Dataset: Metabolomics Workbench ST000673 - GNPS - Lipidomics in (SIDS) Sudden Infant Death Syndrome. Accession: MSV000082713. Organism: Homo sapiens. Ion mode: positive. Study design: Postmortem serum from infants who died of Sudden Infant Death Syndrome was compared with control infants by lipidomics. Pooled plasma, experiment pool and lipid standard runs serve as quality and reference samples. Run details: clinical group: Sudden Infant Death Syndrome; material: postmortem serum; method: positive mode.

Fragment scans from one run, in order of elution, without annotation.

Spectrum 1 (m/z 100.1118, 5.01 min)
53.0424 4.4
53.0507 4.9
55.0576 89.6
58.0673 4.2
83.0876 77.1
100.1142 100.0

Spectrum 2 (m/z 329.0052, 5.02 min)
80.9481 7.4
98.9869 90.9
174.9908 90.7
176.9883 25.4
251.0060 51.9
252.9962 85.2
262.9873 8.8
270.8375 4.5
329.0025 100.0

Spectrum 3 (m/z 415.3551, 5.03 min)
85.0665 32.4
88.1148 22.3
89.1187 9.3
102.1296 8.4
103.0825 4.2
119.0847 5.1
151.0730 68.8
163.0747 5.3
175.1229 4.1
177.0934 18.4
191.1055 17.8
205.1208 19.3
219.1466 4.6
239.2353 18.5
257.2462 11.7
328.1873 7.5
341.3014 100.0
380.3853 6.1
397.3623 6.2
415.3597 100.0

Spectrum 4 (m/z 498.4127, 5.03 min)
57.0725 6.3
127.1090 7.0
201.1484 77.9
245.2205 6.9
263.2358 16.9
337.2735 78.6
344.9324 4.9
372.9773 29.3
385.0128 10.4
415.2822 5.4
457.3231 23.1
457.3373 13.2
463.3704 100.0
481.3942 15.5
481.4218 11.7
498.4160 91.0

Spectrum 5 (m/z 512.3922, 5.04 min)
89.0596 18.5
125.0577 7.8
133.0870 19.4
177.1115 6.9
221.1419 6.7
327.2028 100.0
335.3392 5.1
375.3263 14.1
389.3448 11.0
391.3523 31.8
407.3499 21.4
417.3312 5.7
417.3528 4.3
421.3689 10.7
425.3342 8.6
435.3219 5.8
435.3502 28.3
449.3706 4.4
477.3452 4.6
495.3605 16.8
495.3834 17.0
495.4728 6.2

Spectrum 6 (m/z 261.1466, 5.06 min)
55.0653 14.3
59.0672 14.8
88.1113 52.3
98.9770 100.0
99.9769 28.9
99.9859 9.6
140.0029 51.3
141.0064 47.8
156.9669 12.1
158.9909 45.6
159.0017 6.1
159.0298 24.3
159.9968 36.1
201.0311 27.3
201.0683 61.5
220.0175 28.6
226.1880 29.0
244.0845 22.6
244.1903 22.6

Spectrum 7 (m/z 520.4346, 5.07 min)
88.1137 75.6
414.2691 3.4
503.3159 4.3
503.3691 3.7
520.4356 100.0

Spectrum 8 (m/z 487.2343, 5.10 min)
147.0194 8.9
165.0284 5.5
361.0900 7.0
417.1564 100.0
487.2326 44.2

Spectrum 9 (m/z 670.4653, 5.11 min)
119.0846 17.9
239.2383 13.4
367.2912 5.7
385.2924 28.9
501.3516 20.2
519.3649 52.7
653.3766 4.1
653.4475 100.0
670.4673 88.1

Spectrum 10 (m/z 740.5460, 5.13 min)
88.1124 3.8
184.0724 3.2
359.2602 0.8
361.2762 1.1
502.3002 1.0
556.4605 1.6
556.4802 0.7
557.4698 7.4
581.4905 0.7
599.4979 1.1
680.4996 0.7
681.4631 16.6
697.5193 0.9
698.5184 1.3
722.5079 4.4
722.5300 0.9
740.5352 100.0

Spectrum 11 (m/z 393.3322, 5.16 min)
71.0895 4.2
113.1299 2.8
149.0234 54.9
150.0268 52.5
151.0279 34.0
167.0338 10.2
168.0377 10.8
169.0409 3.6
280.1628 6.2
281.1626 8.7
351.1933 4.2
375.3473 3.1
393.3325 100.0

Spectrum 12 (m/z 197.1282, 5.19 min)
57.0744 11.4
67.0553 5.0
95.0790 3.9
112.0532 6.4
113.0366 41.4
113.9482 6.5
137.1041 2.4
141.0905 15.6
155.0463 2.5
155.0829 50.4
155.1175 30.2
155.9774 13.9
197.1265 100.0

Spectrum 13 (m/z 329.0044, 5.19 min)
98.9844 100.0
100.9925 4.2
157.1000 7.9
165.0470 5.4
174.9900 57.0
176.9865 37.4
183.0707 8.5
227.0996 6.3
250.9954 40.0
252.9949 48.5
312.1990 7.4

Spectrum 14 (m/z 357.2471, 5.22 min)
88.1144 5.9
89.1164 3.4
93.0763 4.3
100.1137 6.3
118.9200 7.4
162.9461 31.1
184.0702 4.9
222.0250 4.0
236.2426 5.5
340.3670 12.4
348.2412 28.0
357.2480 100.0

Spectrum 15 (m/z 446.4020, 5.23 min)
165.0903 100.0
428.3863 24.8
429.3710 48.1
446.4085 4.3

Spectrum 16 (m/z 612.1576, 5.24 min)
207.0344 12.3
223.0624 24.8
266.9976 10.9
281.0511 100.0
297.0829 63.5
299.0627 15.5
355.0676 85.9
371.0948 7.8
373.0830 13.8
487.0400 4.2
595.1398 24.1
612.1610 98.7

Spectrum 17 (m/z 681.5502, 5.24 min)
498.4829 13.7
621.3157 1.3
622.4763 26.8
664.4618 1.8
681.5483 100.0

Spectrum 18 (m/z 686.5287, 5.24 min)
184.0724 49.9
474.4617 4.4
514.4547 27.7
638.4510 47.6
675.5425 100.0
676.5589 4.0
686.5221 36.5

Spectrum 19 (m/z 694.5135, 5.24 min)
74.0990 1.9
219.1717 1.8
280.2632 1.6
448.7820 1.0
474.4648 7.3
492.4736 6.6
579.5306 24.7
610.3859 1.5
621.3386 1.2
621.3675 1.3
624.4128 2.2
654.4125 3.6
664.9745 7.4
665.4713 1.6
694.5157 100.0

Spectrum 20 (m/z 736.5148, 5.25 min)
86.0962 2.5
184.0709 10.8
282.2751 1.8
459.7801 7.2
515.4762 3.2
595.4711 12.5
617.1715 8.8
617.1958 2.2
618.1835 13.2
618.2166 2.6
638.4276 1.8
638.4470 5.4
675.9572 6.0
676.4813 5.5
677.4655 2.8
677.5739 4.6
678.5378 8.3
697.4987 6.5
697.5263 10.1
698.5177 8.4
699.5272 2.8
705.4812 2.8
705.5063 28.6
705.5285 10.9
706.0010 17.4
719.5256 4.7
719.5500 1.9
736.5240 100.0

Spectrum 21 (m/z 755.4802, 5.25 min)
514.4598 9.3
572.5108 4.9
638.4484 20.2
697.5192 61.4
755.4818 100.0

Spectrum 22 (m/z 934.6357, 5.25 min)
415.1760 5.4
471.2246 2.2
527.3145 7.7
549.2030 2.8
581.2455 11.3
583.3555 5.0
637.2951 12.6
638.4440 6.0
675.3456 7.3
682.5501 1.5
693.3538 10.0
697.5073 3.1
697.5453 5.5
698.5354 3.9
731.3983 7.6
731.4205 4.4
749.3826 3.2
749.4172 1.6
749.4362 7.5
749.4541 8.5
787.4985 3.3
861.5552 2.6
872.4915 1.7
874.4277 5.2
874.4813 1.8
874.5082 2.6
898.4950 2.7
934.6412 100.0

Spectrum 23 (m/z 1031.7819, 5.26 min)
616.1706 3.9
638.4297 2.0
694.5104 12.2
697.5018 9.9
697.5222 5.7
697.5472 2.1
698.5336 19.6
699.5224 3.1
1031.7825 100.0

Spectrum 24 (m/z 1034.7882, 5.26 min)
514.4581 5.3
638.4483 17.4
643.3304 6.6
644.3379 7.6
697.5223 100.0
698.5290 19.6
1034.7888 64.7

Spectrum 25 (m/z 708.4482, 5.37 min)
88.1131 63.5
495.4998 4.8
500.4768 9.0
501.4836 7.7
519.4978 4.8
524.5049 6.0
525.5018 63.7
593.5195 4.4
621.3432 54.0
648.4829 4.7
649.4945 100.0
691.4820 5.3

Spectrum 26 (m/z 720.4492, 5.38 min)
100.1109 11.4
184.0737 43.6
185.0787 7.0
262.2521 5.7
280.2609 9.2
461.7880 14.4
500.4804 53.8
518.4923 61.9
616.1759 24.6
621.3453 100.0
636.3867 4.6
654.3934 4.1
680.4382 12.1
690.9918 53.5
718.2444 4.3

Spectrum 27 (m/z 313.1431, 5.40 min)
91.0556 75.0
123.0808 5.1
149.0225 100.0
205.0841 24.1
231.1369 4.6
313.1388 40.9

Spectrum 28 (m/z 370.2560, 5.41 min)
67.0527 3.6
88.1130 4.3
118.9178 5.3
136.9261 4.4
162.9474 23.3
184.0753 6.6
208.1673 2.3
222.0192 6.1
227.1337 5.7
262.2511 16.0
264.2654 4.4
269.1473 3.6
328.1929 2.9
335.2270 6.9
353.2065 6.1
353.3417 16.8
361.2456 12.3
361.2572 2.5
370.2567 100.0

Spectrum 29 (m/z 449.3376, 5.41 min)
59.0635 52.6
165.0893 2.4
207.1280 2.4
419.2455 4.5
431.3721 11.9
431.3946 5.5
449.3397 100.0

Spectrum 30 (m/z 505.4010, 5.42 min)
59.0639 73.0
422.1954 4.9
432.3530 19.2
505.4013 100.0
